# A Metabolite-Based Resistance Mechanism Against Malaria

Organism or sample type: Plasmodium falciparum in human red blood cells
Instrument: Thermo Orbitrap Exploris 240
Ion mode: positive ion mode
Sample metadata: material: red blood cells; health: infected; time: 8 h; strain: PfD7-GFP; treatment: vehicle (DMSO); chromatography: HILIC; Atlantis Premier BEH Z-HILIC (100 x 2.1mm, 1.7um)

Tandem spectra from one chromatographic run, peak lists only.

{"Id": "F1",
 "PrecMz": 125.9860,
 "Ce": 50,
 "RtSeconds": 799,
 "ions": [[43.0354, 340], [84.9595, 477], [108.0445, 999]]}

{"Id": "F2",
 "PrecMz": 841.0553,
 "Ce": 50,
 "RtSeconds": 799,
 "ions": [[654.3548, 967], [838.8859, 999], [841.0676, 783]]}

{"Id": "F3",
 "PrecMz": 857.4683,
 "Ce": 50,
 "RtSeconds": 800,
 "ions": [[423.7425, 917], [451.0047, 834], [554.1171, 919], [571.7902, 853], [615.0818, 899], [660.4327, 884], [742.2303, 854], [815.6192, 999], [817.0007, 938], [826.7394, 830]]}

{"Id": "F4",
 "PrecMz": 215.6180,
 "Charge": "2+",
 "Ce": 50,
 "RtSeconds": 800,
 "ions": [[62.4511, 806], [70.0652, 999], [88.4897, 628], [179.5350, 664], [223.0829, 610], [265.2025, 755]]}

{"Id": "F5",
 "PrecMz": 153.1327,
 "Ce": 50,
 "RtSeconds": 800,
 "ions": [[89.0974, 999], [136.1061, 185]]}

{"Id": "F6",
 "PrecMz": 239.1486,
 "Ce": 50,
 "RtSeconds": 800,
 "ions": [[70.0652, 236], [89.0599, 999], [131.1172, 239]]}

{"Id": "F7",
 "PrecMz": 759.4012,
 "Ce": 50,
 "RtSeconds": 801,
 "ions": [[84.0807, 560], [110.0708, 999], [151.8696, 516], [174.0128, 410], [625.6800, 543]]}

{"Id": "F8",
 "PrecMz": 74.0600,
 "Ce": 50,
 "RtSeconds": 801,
 "ions": [[46.0651, 999], [74.0604, 68]]}

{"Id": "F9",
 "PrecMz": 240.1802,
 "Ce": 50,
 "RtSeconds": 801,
 "ions": [[50.1558, 473], [79.9730, 450], [83.2438, 464], [84.6701, 448], [111.2485, 486], [119.2206, 529], [151.4146, 452], [228.4335, 999]]}

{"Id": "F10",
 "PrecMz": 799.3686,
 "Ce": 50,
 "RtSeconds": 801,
 "ions": [[692.4862, 999]]}

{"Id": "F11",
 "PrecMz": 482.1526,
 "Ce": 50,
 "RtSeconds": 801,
 "ions": [[65.2656, 759], [105.4104, 940], [249.0748, 999], [398.8043, 900]]}

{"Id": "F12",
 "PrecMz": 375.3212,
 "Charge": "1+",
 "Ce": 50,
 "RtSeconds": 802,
 "ions": [[77.1756, 861], [96.2230, 809], [127.2926, 999], [145.9815, 796], [172.9482, 808], [226.9313, 737]]}

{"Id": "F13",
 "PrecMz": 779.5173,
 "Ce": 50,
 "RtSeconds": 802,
 "ions": [[917.1720, 878], [1250.0687, 817], [1472.0863, 937], [2245.8696, 999]]}

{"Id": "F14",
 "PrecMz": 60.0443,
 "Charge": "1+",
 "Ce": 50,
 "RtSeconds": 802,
 "ions": [[42.0337, 23], [43.0178, 328], [60.0443, 999]]}

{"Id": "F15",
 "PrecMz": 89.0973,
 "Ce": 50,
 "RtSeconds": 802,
 "ions": [[59.0596, 117], [72.0809, 77], [82.0817, 60], [89.0975, 999]]}

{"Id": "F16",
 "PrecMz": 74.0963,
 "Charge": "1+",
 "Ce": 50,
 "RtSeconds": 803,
 "ions": [[46.0651, 104], [74.0964, 999]]}

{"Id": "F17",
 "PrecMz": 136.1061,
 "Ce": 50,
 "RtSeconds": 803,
 "ions": [[89.0975, 999], [136.1062, 295]]}

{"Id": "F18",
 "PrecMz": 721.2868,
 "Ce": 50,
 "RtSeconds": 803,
 "ions": [[84.0808, 794], [86.0966, 573], [110.0716, 999], [133.0714, 432], [191.9771, 552], [261.7791, 369], [585.5529, 413]]}

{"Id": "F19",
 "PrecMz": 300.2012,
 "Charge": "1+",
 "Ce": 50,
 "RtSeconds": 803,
 "ions": [[89.0596, 999], [107.8767, 647], [128.9742, 627], [291.0149, 673]]}

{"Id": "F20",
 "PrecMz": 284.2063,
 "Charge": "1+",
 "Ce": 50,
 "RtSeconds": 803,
 "ions": [[63.0565, 952], [94.0488, 999], [129.8542, 832], [236.1270, 950]]}

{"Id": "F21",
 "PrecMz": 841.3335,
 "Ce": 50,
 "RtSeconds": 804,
 "ions": [[654.3548, 995], [813.0309, 999]]}

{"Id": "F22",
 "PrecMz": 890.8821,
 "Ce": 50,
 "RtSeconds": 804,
 "ions": [[400.1609, 364], [467.1928, 438], [484.2945, 374], [585.0613, 330], [654.3607, 999], [655.3635, 527], [767.4594, 568], [772.9246, 460], [866.4692, 413], [888.3702, 513]]}

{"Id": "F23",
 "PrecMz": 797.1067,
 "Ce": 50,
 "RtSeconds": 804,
 "ions": [[578.3038, 856], [613.3635, 732], [654.3609, 999], [743.2733, 784]]}

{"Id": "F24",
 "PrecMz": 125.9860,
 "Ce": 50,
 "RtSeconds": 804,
 "ions": [[58.3501, 260], [90.7130, 278], [94.3924, 284], [108.0445, 999]]}

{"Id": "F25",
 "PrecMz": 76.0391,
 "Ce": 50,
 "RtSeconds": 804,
 "ions": [[40.4101, 477], [43.5444, 542], [47.8493, 493], [56.3471, 515], [69.0693, 556], [76.0392, 999]]}

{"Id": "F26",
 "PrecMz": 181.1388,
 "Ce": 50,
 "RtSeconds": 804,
 "ions": [[45.3575, 276], [62.2503, 294], [74.0787, 999], [88.5609, 360]]}

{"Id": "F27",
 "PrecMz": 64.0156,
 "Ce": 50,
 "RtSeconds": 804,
 "ions": [[44.0092, 995], [46.0425, 963], [46.9273, 999]]}

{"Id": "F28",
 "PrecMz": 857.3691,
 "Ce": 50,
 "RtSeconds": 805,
 "ions": [[654.3211, 999]]}

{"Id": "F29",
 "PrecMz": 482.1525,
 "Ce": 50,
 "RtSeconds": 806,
 "ions": [[58.6968, 889], [64.8556, 855], [207.9829, 999], [305.7615, 950], [388.2557, 990]]}

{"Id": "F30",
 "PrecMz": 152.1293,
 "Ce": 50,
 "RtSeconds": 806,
 "ions": [[88.0941, 999], [89.0979, 572], [135.1039, 548]]}

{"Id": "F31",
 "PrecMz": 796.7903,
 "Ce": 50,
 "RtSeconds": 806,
 "ions": [[540.3516, 920], [543.9254, 999], [778.2516, 893]]}

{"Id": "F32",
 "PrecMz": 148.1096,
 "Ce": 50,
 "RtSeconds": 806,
 "ions": [[84.0807, 314], [85.0839, 999], [131.0898, 262]]}

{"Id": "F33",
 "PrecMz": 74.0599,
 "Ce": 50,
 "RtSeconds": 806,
 "ions": [[46.0651, 999], [74.0602, 67]]}

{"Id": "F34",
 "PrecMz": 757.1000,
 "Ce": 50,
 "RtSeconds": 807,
 "ions": [[591.7770, 816], [638.4286, 740], [751.5562, 999]]}

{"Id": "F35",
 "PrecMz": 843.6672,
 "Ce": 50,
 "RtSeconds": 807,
 "ions": [[412.4891, 838], [445.2009, 935], [453.0957, 896], [484.7349, 999], [633.8452, 798], [654.2773, 846], [670.1042, 796], [730.4197, 868], [732.8024, 800], [827.3951, 981]]}

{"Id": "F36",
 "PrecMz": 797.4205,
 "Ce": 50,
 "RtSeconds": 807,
 "ions": [[422.3897, 896], [526.5329, 999], [553.3116, 904]]}

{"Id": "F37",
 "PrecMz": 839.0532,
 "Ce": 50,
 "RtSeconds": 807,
 "ions": [[120.0813, 923], [164.9059, 999], [388.3429, 902], [459.0024, 975], [824.6938, 984]]}

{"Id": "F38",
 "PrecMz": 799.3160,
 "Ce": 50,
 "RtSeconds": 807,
 "ions": [[440.2023, 904], [472.0251, 999], [486.4447, 897], [498.6378, 872], [618.9080, 908], [649.0463, 938], [676.1140, 882], [733.1558, 965], [734.5760, 920], [793.5713, 987]]}

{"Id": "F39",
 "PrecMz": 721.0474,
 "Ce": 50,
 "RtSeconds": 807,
 "ions": [[84.0805, 504], [86.0959, 591], [110.0716, 999], [122.0704, 330], [175.0709, 353], [228.0714, 294], [245.2626, 354]]}

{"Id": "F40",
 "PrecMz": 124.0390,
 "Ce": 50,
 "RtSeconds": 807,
 "ions": [[80.0493, 126], [124.0393, 999]]}

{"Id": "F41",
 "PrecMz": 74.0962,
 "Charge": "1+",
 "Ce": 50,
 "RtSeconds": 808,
 "ions": [[46.0651, 106], [74.0964, 999]]}

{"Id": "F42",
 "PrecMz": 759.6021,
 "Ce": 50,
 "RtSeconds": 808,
 "ions": [[83.0596, 352], [84.0809, 834], [86.0961, 458], [94.0776, 302], [110.0711, 999], [120.0806, 427], [129.1024, 448], [156.8885, 269]]}

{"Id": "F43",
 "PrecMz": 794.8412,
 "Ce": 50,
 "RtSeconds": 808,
 "ions": [[151.9289, 912], [204.7754, 907], [216.1492, 999], [288.3531, 919]]}

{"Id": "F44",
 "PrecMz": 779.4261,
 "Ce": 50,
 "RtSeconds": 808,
 "ions": [[419.4460, 768], [551.7514, 805], [704.5754, 999], [739.9541, 742]]}

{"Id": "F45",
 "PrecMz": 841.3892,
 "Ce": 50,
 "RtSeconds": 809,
 "ions": [[446.0316, 507], [524.2463, 568], [553.3041, 692], [611.8324, 517], [767.4426, 999]]}

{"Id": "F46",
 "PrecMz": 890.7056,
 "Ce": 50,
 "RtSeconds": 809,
 "ions": [[445.2086, 329], [474.2431, 357], [518.2723, 372], [553.3090, 674], [612.3889, 445], [654.3574, 795], [767.4488, 999], [768.4468, 543], [866.5007, 629]]}

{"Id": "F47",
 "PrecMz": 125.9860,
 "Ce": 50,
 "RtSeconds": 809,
 "ions": [[108.0445, 999], [120.0534, 375], [122.8785, 354]]}

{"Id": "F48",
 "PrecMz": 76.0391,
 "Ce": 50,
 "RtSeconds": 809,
 "ions": [[50.0676, 591], [64.1725, 539], [76.0395, 999]]}

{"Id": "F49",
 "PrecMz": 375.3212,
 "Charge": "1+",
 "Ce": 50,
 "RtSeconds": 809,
 "ions": [[65.9053, 999], [104.9127, 953], [343.0257, 895]]}

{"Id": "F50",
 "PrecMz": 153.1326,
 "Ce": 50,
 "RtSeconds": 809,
 "ions": [[41.0209, 50], [61.4188, 48], [89.0975, 999], [111.4119, 54], [136.1066, 257]]}

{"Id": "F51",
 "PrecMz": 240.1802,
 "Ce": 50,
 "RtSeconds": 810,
 "ions": [[70.7087, 847], [71.9873, 778], [123.5291, 783], [131.9654, 853], [164.2971, 757], [201.3947, 999]]}

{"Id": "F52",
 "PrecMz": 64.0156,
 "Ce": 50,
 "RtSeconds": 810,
 "ions": [[42.8935, 999], [42.9387, 994], [44.6201, 952]]}

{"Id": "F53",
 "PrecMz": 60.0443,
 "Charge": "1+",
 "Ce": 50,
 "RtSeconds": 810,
 "ions": [[42.0337, 27], [43.0178, 396], [60.0443, 999]]}

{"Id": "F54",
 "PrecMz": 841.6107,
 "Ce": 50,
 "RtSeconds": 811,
 "ions": [[533.0995, 789], [637.3405, 778], [640.5056, 799], [767.4408, 998], [772.4205, 999]]}

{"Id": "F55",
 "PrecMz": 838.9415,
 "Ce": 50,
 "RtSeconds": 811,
 "ions": [[110.0715, 999], [169.1339, 590], [321.3195, 579], [535.0886, 638]]}

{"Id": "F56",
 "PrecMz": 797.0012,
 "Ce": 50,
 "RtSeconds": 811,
 "ions": [[408.1326, 721], [558.8470, 733], [597.1994, 700], [654.3508, 999]]}

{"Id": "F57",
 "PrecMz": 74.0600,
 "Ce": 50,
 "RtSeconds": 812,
 "ions": [[46.0650, 999], [74.0601, 73]]}

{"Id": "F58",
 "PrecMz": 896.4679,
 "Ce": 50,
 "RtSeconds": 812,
 "ions": [[764.1902, 999]]}

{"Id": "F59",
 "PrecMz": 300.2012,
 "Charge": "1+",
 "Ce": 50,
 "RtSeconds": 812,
 "ions": [[57.1991, 994], [62.2864, 864], [81.8023, 874], [89.0600, 985], [127.0170, 927], [153.7409, 999]]}

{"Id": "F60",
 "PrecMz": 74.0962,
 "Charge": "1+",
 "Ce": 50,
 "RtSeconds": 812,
 "ions": [[46.0651, 105], [74.0964, 999]]}
